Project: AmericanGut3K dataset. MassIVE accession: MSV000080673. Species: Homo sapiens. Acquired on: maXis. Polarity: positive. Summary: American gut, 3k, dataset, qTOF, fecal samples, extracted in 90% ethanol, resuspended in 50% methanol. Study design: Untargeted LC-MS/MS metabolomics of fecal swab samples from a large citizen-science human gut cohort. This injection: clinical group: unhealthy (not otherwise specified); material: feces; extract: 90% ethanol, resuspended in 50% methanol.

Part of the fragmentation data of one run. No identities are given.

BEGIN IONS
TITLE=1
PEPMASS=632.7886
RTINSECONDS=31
192.055 7
219.042 4
233.055 46
234.058 5
318.957 8
360.966 100
361.971 11
487.870 11
614.772 12
632.791 6
END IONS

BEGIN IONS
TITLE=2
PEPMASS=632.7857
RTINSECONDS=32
189.067 4
192.052 11
233.054 44
234.057 9
318.961 6
360.967 100
361.971 13
487.871 8
614.776 10
632.784 7
END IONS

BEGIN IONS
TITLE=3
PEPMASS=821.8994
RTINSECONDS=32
301.932 16
374.983 46
449.019 26
500.879 36
528.874 15
626.776 17
730.824 18
803.875 100
804.881 19
821.888 90
END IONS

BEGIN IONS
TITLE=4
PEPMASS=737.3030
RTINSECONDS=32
220.975 9
233.057 8
314.961 62
360.722 8
504.037 10
516.850 8
542.874 10
614.771 10
673.345 14
737.306 100
END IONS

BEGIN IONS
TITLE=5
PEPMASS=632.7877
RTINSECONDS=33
189.064 4
192.051 8
233.054 54
234.060 8
318.960 6
360.967 100
361.969 15
487.873 11
614.776 11
632.788 8
END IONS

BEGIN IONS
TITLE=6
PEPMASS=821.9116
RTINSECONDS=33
374.983 53
449.020 49
500.879 39
528.873 23
560.900 24
602.910 26
626.775 22
656.786 23
803.877 100
804.881 25
END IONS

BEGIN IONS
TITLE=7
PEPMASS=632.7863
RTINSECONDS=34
148.038 2
192.052 9
233.054 46
234.058 7
318.956 6
360.966 100
361.969 10
487.869 7
614.775 10
632.784 5
END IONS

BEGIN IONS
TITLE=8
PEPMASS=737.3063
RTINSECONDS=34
314.962 41
315.970 14
360.969 20
439.436 9
510.871 11
516.835 9
516.870 10
560.885 9
644.756 14
737.308 100
END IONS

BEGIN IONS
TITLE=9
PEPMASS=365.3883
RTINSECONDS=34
106.048 14
147.062 15
166.866 44
225.966 10
271.901 10
278.944 17
314.967 14
340.152 10
344.871 19
353.881 100
END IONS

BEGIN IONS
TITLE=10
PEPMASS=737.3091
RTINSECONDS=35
314.965 49
360.961 16
374.976 13
542.881 11
614.770 10
626.746 12
636.761 21
644.757 34
670.732 15
737.305 100
END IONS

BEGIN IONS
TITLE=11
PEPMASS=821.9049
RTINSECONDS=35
374.984 45
449.021 24
500.880 28
528.871 17
560.900 22
602.914 26
626.776 15
730.817 13
803.877 100
804.877 28
END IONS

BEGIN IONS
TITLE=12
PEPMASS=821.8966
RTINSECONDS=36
374.981 35
449.020 31
500.880 22
602.914 18
652.972 18
656.786 16
730.823 17
803.878 100
804.876 19
821.888 98
END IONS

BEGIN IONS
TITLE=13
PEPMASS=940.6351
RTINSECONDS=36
234.067 12
314.964 48
347.945 10
360.963 23
498.829 13
561.455 11
633.751 100
634.246 16
701.504 10
844.877 11
END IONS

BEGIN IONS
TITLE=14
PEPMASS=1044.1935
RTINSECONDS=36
314.961 41
340.942 9
360.972 13
602.909 12
608.724 15
622.026 12
636.751 10
737.306 100
737.805 47
738.301 11
END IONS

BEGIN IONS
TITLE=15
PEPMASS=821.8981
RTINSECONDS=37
374.983 35
449.020 21
500.877 22
560.900 19
602.910 18
656.788 14
730.824 21
803.875 94
804.881 21
821.887 100
END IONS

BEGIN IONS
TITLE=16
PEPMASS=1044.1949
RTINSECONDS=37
314.959 36
321.098 13
360.968 29
449.015 13
468.844 14
528.870 13
602.922 15
644.758 16
737.312 100
737.807 52
END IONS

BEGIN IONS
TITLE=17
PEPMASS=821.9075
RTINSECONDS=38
374.983 56
449.020 29
500.879 36
528.875 20
560.897 22
602.907 26
626.778 22
656.787 19
803.876 100
804.878 22
END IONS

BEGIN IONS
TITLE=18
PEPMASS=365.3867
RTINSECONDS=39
166.867 53
187.059 6
231.035 5
332.874 6
340.946 9
344.875 28
345.372 7
353.881 100
354.269 6
358.956 12
END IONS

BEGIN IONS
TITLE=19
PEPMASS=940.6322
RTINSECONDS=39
273.932 16
314.956 17
360.930 14
360.966 16
591.952 14
608.722 14
633.751 100
634.255 27
644.758 16
843.865 12
END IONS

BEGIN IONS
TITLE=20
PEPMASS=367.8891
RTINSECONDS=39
166.865 83
187.050 30
189.067 10
205.973 12
272.952 15
314.959 21
344.835 12
344.875 40
353.879 100
356.389 11
END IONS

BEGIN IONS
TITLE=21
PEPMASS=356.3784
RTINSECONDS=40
120.044 9
129.055 10
130.082 7
166.864 16
206.060 7
240.090 8
272.951 12
276.933 7
344.875 15
353.880 100
END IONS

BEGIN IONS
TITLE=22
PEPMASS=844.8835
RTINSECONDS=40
227.158 36
516.856 26
528.866 58
566.057 40
602.906 47
636.751 43
693.977 27
840.873 70
841.367 48
844.880 100
END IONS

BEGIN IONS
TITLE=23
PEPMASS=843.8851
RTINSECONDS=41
192.054 25
226.152 66
386.894 25
542.892 29
602.913 100
630.343 27
636.749 45
693.982 32
840.862 68
841.357 68
END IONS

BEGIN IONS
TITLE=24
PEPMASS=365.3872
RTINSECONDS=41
166.865 100
181.078 14
187.051 13
189.065 13
225.965 12
274.917 15
314.962 31
332.874 19
344.876 36
353.879 83
END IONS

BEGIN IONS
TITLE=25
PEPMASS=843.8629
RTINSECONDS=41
226.156 14
502.823 5
528.874 7
542.896 5
602.905 7
636.759 5
840.863 19
841.362 7
841.860 5
843.874 100
END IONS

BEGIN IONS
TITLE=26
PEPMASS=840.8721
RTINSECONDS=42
226.155 100
374.984 48
449.018 22
528.880 23
602.914 63
636.757 45
737.303 18
803.836 26
803.884 26
821.888 60
END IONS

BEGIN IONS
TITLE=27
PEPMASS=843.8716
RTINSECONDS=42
226.156 11
360.969 5
438.884 6
528.872 11
548.054 6
602.908 26
693.967 7
840.861 22
841.365 15
843.870 100
END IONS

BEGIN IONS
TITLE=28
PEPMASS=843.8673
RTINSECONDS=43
226.154 10
449.020 6
516.867 8
528.876 29
548.049 7
576.859 7
602.910 19
840.868 18
841.365 16
843.871 100
END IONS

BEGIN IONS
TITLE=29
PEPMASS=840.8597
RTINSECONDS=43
226.153 92
301.927 56
413.797 42
500.879 66
528.878 56
602.906 96
803.887 100
821.885 98
822.888 60
840.867 99
END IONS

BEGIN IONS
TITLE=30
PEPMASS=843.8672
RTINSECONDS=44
360.966 8
528.871 13
584.902 9
602.910 12
636.746 8
728.802 7
840.858 25
841.360 10
841.854 8
843.871 100
END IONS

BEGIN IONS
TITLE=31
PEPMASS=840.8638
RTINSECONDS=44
226.153 84
449.012 33
528.871 36
542.884 35
602.917 48
636.764 29
803.880 32
804.870 25
821.901 48
840.859 100
END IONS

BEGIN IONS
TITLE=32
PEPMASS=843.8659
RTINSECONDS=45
209.127 7
226.150 8
411.841 6
484.822 8
528.872 16
542.890 9
644.035 6
840.852 18
841.368 16
843.868 100
END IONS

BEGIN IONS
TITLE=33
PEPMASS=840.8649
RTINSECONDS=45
209.134 26
226.162 55
374.977 17
500.876 17
528.875 18
602.906 46
636.764 22
656.782 17
821.887 19
840.858 100
END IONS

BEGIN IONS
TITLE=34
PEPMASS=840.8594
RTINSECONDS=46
209.127 33
226.151 71
449.028 21
520.827 21
528.874 32
602.907 48
626.772 21
803.893 25
821.887 70
840.861 100
END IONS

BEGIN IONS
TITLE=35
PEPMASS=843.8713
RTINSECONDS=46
209.130 7
226.153 18
413.806 6
542.880 7
602.912 17
603.912 7
840.617 6
840.863 19
841.375 9
843.872 100
END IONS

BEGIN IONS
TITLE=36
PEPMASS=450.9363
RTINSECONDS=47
130.018 11
166.013 9
266.996 10
282.925 17
301.923 23
338.950 22
375.977 11
430.417 47
439.426 100
439.925 17
END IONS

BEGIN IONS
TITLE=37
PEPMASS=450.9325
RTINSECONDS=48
112.989 9
166.865 11
301.927 8
310.933 9
387.478 7
430.422 17
430.930 8
439.426 100
439.918 8
449.037 7
END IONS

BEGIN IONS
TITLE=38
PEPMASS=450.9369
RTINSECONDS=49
130.015 11
148.037 10
166.861 20
301.922 14
321.096 15
375.963 11
430.422 15
431.428 11
439.425 100
439.933 12
END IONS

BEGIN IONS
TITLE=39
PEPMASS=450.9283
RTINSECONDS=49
301.919 7
310.931 11
329.940 8
417.919 8
430.423 14
430.915 10
439.427 100
439.923 22
440.425 7
448.419 8
END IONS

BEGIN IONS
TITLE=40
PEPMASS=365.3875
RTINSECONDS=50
166.865 100
188.056 9
205.972 9
271.943 10
280.918 10
314.961 13
317.960 9
340.944 12
344.874 20
353.879 62
END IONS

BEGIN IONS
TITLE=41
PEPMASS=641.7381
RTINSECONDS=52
148.036 19
189.064 19
192.049 22
233.054 100
343.955 21
360.967 76
514.824 22
559.806 30
578.283 70
638.770 47
END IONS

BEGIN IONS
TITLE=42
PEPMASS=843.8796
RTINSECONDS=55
175.026 3
484.847 3
528.877 11
602.913 8
693.973 4
803.893 3
840.864 31
841.361 15
841.849 4
843.871 100
END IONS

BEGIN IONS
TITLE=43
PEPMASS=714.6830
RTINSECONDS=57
100.074 9
233.034 9
233.055 29
314.956 22
360.864 9
360.970 100
361.982 9
448.940 11
559.811 27
587.799 11
END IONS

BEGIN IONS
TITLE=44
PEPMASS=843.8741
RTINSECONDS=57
484.812 4
528.876 4
542.894 3
558.852 3
602.913 12
636.757 4
840.864 40
841.365 18
841.865 6
843.870 100
END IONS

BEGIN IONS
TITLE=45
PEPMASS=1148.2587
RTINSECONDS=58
314.961 30
528.878 32
558.854 15
602.895 19
737.302 56
803.885 29
840.866 100
841.359 42
842.372 15
1148.257 25
END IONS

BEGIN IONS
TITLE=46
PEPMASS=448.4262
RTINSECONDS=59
92.069 8
166.865 13
257.929 11
275.940 12
301.923 11
310.934 10
338.951 12
430.422 28
439.425 100
439.930 23
END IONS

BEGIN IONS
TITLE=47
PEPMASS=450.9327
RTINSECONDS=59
130.015 15
166.864 23
275.939 12
310.927 13
347.959 10
430.420 34
430.930 18
439.427 100
439.928 20
440.432 14
END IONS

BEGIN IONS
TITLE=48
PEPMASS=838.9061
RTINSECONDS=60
374.983 69
449.018 46
469.836 35
528.875 58
529.883 32
558.857 31
576.860 49
602.916 100
821.878 86
822.890 39
END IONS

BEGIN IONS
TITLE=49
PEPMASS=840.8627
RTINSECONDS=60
411.833 12
449.018 12
502.836 12
528.873 36
558.853 12
602.912 38
803.874 20
821.887 43
822.886 16
840.863 100
END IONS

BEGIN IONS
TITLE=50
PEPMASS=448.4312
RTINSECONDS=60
98.974 16
166.867 21
174.008 15
273.916 17
301.927 11
327.905 10
375.964 11
430.427 18
439.424 100
439.934 29
END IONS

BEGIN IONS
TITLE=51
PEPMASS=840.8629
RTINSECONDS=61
374.983 10
449.021 11
474.993 7
484.813 7
528.871 26
576.860 10
602.907 28
803.880 11
821.891 30
840.862 100
END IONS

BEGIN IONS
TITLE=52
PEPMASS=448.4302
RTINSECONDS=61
112.003 17
166.864 25
257.928 17
292.915 14
301.924 30
385.860 15
430.415 40
430.936 15
439.428 100
439.927 15
END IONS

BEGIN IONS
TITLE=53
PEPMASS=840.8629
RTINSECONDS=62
374.983 6
510.863 6
528.874 15
529.876 7
558.857 6
576.864 6
602.915 19
803.872 10
821.891 18
840.862 100
END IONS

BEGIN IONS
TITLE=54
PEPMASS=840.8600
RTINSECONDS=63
374.986 9
520.836 7
528.877 21
548.053 7
602.909 26
603.914 7
803.870 16
821.888 38
822.892 11
840.862 100
END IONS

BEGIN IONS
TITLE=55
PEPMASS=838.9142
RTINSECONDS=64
374.987 44
449.019 28
528.876 47
548.058 24
558.841 19
576.860 22
602.912 100
803.870 36
821.893 54
822.894 20
END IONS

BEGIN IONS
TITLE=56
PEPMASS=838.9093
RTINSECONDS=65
166.865 31
374.980 38
411.831 40
449.024 51
500.878 32
528.878 88
558.844 46
602.911 100
803.883 70
821.889 72
END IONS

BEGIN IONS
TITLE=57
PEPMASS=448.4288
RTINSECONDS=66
166.866 18
187.046 10
264.906 14
292.924 19
301.923 39
365.397 9
366.966 10
375.975 16
430.425 10
439.424 100
END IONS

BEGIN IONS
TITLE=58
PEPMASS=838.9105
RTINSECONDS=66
301.930 24
374.983 47
502.821 34
528.871 86
529.892 28
558.848 26
576.863 25
602.915 100
803.881 50
821.877 60
END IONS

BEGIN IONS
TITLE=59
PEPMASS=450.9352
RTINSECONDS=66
116.070 9
130.017 6
166.864 8
257.931 7
301.926 8
430.419 29
439.426 100
439.931 21
440.431 6
448.431 8
END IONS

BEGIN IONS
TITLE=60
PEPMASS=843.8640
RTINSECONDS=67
520.846 4
528.876 12
542.893 5
558.851 4
602.916 12
803.880 4
840.862 60
841.364 32
841.869 8
843.868 100
END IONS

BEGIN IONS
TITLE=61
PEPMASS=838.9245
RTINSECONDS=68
374.984 25
500.878 32
528.871 100
548.052 26
602.912 66
626.776 22
656.787 22
693.977 25
803.883 42
821.889 57
END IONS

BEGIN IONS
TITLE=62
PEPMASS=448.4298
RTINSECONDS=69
98.978 17
116.985 16
166.865 48
174.006 13
273.913 16
301.927 36
310.923 20
366.360 18
439.427 100
439.934 37
END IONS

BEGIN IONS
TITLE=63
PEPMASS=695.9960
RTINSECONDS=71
249.085 42
323.124 77
466.037 23
527.074 59
562.917 62
604.921 50
653.978 95
654.991 22
677.983 37
695.988 100
END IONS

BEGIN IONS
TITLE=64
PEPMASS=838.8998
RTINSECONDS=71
449.018 29
502.830 29
528.875 94
542.888 25
558.853 25
560.899 26
566.062 21
602.910 100
803.878 50
821.881 64
END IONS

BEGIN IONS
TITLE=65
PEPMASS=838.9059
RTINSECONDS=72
413.806 28
449.021 43
520.838 26
528.872 59
542.886 47
558.854 22
602.906 58
803.876 81
821.888 100
822.900 38
END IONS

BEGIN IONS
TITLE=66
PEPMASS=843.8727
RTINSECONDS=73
528.877 13
542.890 4
602.907 8
603.906 4
693.973 5
803.882 5
840.865 63
841.367 31
841.868 10
843.870 100
END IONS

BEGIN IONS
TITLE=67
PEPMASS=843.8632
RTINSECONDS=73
411.831 5
528.876 18
542.891 6
558.860 7
602.911 12
803.872 5
840.862 66
841.358 37
841.862 12
843.871 100
END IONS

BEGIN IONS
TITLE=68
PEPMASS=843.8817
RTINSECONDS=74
528.874 18
542.893 6
558.850 9
602.911 25
603.912 8
803.870 7
840.864 58
841.364 27
841.861 11
843.872 100
END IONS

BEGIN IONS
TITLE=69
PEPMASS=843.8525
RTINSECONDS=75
321.106 10
411.834 12
528.876 44
542.892 12
548.059 9
558.854 15
602.914 50
840.859 100
841.362 34
841.865 16
END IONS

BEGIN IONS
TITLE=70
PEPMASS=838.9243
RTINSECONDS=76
321.106 34
374.979 34
466.810 24
528.876 66
542.894 48
558.854 27
576.870 21
602.910 87
803.878 51
821.893 100
END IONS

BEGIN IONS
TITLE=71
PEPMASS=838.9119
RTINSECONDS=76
321.107 29
374.986 36
449.019 30
528.872 58
542.890 33
548.046 32
558.853 35
602.914 100
803.884 56
821.891 55
END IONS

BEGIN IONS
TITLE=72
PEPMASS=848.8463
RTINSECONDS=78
623.990 20
748.908 38
749.915 18
803.891 31
821.890 34
822.899 18
844.872 100
845.866 37
846.872 18
848.858 41
END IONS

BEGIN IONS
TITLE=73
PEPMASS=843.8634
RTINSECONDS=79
449.020 5
528.873 14
542.887 4
548.047 5
602.911 15
693.975 4
840.863 62
841.361 35
841.856 5
843.868 100
END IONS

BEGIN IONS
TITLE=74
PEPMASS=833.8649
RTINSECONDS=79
374.983 23
375.985 20
449.013 18
500.880 23
560.898 17
602.924 30
626.792 27
730.832 28
803.877 34
821.892 100
END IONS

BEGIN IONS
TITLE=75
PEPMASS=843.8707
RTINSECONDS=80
449.020 8
528.872 20
558.848 6
602.909 19
693.970 6
803.870 8
840.862 72
841.360 33
841.871 13
843.869 100
END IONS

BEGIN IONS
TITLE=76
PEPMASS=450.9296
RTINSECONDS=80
98.973 9
166.866 16
257.929 7
301.926 25
375.438 9
375.971 19
430.420 28
439.428 100
439.929 20
440.429 15
END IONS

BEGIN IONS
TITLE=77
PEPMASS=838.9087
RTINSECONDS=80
374.983 30
449.021 31
500.881 38
528.877 52
558.859 27
576.863 31
602.912 88
803.880 42
821.888 100
822.891 27
END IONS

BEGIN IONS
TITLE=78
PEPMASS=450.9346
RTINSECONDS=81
98.974 7
130.015 7
166.864 15
275.939 8
301.925 10
338.949 7
347.947 5
430.424 28
439.428 100
439.927 23
END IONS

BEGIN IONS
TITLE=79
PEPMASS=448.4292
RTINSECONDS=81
130.018 6
148.025 6
166.862 13
301.926 6
310.929 11
338.973 6
430.422 16
430.921 9
439.425 100
439.935 14
END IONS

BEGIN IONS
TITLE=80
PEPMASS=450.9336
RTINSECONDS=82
98.973 8
166.868 10
375.971 9
411.834 5
430.421 19
430.926 15
439.427 100
439.926 20
441.421 6
449.025 6
END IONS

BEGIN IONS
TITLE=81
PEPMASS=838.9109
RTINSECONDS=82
374.980 49
411.827 23
449.019 32
528.873 100
542.885 41
558.848 45
602.909 98
730.836 23
803.884 50
821.887 77
END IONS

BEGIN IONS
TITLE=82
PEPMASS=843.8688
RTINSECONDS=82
449.021 6
528.881 19
548.052 7
576.863 7
602.913 28
693.978 7
840.863 73
841.364 30
841.861 12
843.867 100
END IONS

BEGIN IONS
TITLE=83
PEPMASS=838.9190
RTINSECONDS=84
374.984 30
449.024 38
528.875 79
529.884 22
542.889 28
602.910 100
626.773 27
656.781 22
803.875 55
821.896 74
END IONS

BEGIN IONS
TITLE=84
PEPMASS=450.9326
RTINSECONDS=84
130.015 10
148.023 8
166.862 10
301.922 23
375.974 7
430.416 28
439.426 100
439.930 25
440.853 8
448.432 8
END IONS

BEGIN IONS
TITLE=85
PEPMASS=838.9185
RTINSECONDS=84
374.982 32
449.020 38
484.818 23
528.877 53
548.055 27
566.062 25
602.909 94
626.779 24
803.875 85
821.887 100
END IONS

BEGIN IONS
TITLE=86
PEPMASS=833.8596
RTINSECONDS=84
374.984 33
449.017 25
501.878 18
528.878 32
542.878 26
560.896 14
602.903 19
656.782 15
803.876 36
821.889 100
END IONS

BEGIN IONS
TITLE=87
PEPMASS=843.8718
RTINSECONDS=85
374.980 6
520.831 6
528.875 18
558.851 7
602.911 20
803.868 6
840.863 79
841.366 38
841.871 7
843.870 100
END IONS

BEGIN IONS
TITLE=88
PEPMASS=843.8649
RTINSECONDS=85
411.831 11
528.876 25
542.890 9
548.057 8
558.853 10
602.917 29
840.867 92
841.369 50
841.862 15
843.869 100
END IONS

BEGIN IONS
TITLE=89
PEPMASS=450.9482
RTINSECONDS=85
98.973 8
116.071 7
166.867 11
187.052 7
301.929 12
310.933 9
430.420 51
430.927 9
439.425 100
439.928 25
END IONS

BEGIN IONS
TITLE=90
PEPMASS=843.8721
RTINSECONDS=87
411.830 5
528.876 17
542.887 5
558.856 5
602.915 16
803.868 7
840.862 90
841.362 39
841.865 11
843.870 100
END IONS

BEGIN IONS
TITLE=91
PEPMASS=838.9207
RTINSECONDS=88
374.983 34
411.832 21
449.020 27
528.877 49
542.888 28
558.855 26
602.913 56
803.879 53
821.884 100
822.894 20
END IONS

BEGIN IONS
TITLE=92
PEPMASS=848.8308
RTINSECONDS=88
301.933 18
449.024 22
560.912 32
568.081 18
620.992 22
626.778 27
803.878 22
821.885 37
844.877 100
845.866 48
END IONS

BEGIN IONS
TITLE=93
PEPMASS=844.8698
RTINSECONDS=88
411.828 8
449.021 8
528.873 24
602.909 35
603.910 11
803.877 19
840.864 100
841.365 69
841.863 18
844.871 32
END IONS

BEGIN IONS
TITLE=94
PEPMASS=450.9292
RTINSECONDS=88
98.973 10
112.989 8
116.067 6
166.866 12
292.919 9
301.923 15
375.975 7
430.420 15
439.426 100
439.919 9
END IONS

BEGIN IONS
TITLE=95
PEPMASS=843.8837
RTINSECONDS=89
484.816 6
528.876 22
576.870 4
602.913 17
603.913 7
803.881 7
840.864 100
841.365 46
841.862 13
842.354 4
END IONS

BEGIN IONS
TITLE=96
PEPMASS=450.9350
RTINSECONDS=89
98.975 11
130.017 22
166.864 14
301.922 8
310.929 13
375.968 8
411.833 8
430.416 14
439.428 100
439.927 31
END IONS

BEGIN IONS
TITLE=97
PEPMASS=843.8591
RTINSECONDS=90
374.977 6
411.835 5
528.877 17
542.890 6
602.906 19
821.887 6
840.864 93
841.364 38
841.867 17
843.871 100
END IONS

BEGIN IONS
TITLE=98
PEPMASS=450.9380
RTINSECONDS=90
98.973 11
130.016 11
166.863 9
301.928 6
430.421 31
430.924 8
439.426 100
439.921 23
440.430 5
450.940 5
END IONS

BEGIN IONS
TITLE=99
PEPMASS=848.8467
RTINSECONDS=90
529.876 19
575.927 19
602.913 29
748.901 60
749.901 21
803.879 41
821.887 54
844.872 100
845.868 57
848.850 62
END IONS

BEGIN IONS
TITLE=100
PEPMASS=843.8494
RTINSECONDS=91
528.876 25
542.890 13
558.855 9
602.906 23
693.973 8
803.876 7
804.883 8
840.867 100
841.368 52
841.863 14
END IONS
